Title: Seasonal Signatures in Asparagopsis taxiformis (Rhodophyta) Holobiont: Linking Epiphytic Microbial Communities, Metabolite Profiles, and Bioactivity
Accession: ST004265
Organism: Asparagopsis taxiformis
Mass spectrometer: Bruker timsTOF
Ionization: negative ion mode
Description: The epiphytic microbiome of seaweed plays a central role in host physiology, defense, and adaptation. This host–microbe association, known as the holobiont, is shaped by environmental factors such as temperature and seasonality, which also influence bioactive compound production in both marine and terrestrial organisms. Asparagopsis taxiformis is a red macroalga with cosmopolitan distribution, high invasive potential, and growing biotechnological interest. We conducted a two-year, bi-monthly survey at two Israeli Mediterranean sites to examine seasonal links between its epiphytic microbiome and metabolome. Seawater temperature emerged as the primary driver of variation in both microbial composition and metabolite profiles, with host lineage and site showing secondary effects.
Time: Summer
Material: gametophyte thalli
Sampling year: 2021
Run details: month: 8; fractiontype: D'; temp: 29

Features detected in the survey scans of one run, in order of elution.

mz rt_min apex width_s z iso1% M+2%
420.912 6.55 1.9e3 16 - - -
592.704 6.55 1.8e3 6 - - -
208.946 6.55 1.6e3 12 - - -
414.883 6.55 1.6e3 7 - - -
684.507 6.57 5.5e3 8 - - -
738.566 6.57 3.5e3 5 - - -
416.848 6.57 3.5e3 5 - - -
416.745 6.57 3.3e3 44 - - -
628.677 6.57 2.2e3 10 - - -
688.598 6.57 1.5e3 5 - - -
246.925 6.57 1.4e3 18 - - -
684.620 6.57 1.3e3 24 - - -
778.509 6.60 6.5e3 7 - - -
466.678 6.60 6.5e3 44 - - -
432.694 6.60 4.7e3 7 - - -
410.751 6.60 4.1e3 35 - - -
430.696 6.60 3.3e3 6 - - -
780.509 6.60 2.7e3 8 - - -
310.839 6.60 2.7e3 13 - - -
358.739 6.60 2.5e3 6 - - -
477.955 6.60 1.5e3 7 - - -
470.674 6.60 1.3e3 26 - - -
241.217 6.62 5.2e3 22 - - -
455.949 6.62 5.1e3 9 - - -
464.679 6.62 5.0e3 14 - - -
185.155 6.62 3.3e3 9 - - -
386.689 6.62 3.1e3 6 - - -
475.957 6.62 2.7e3 15 - - -
772.514 6.62 2.7e3 8 - - -
498.685 6.62 2.4e3 13 - - -
360.737 6.62 2.4e3 7 - - -
598.652 6.62 2.3e3 11 - - -
271.228 6.62 2.1e3 6 - - -
246.826 6.62 2.1e3 32 - - -
387.254 6.62 1.8e3 8 - - -
332.823 6.62 1.7e3 36 - - -
120.910 6.62 1.3e3 17 - - -
473.960 6.62 1.3e3 12 - - -
431.171 6.65 7.3e3 7 - - -
540.617 6.65 7.2e3 7 - - -
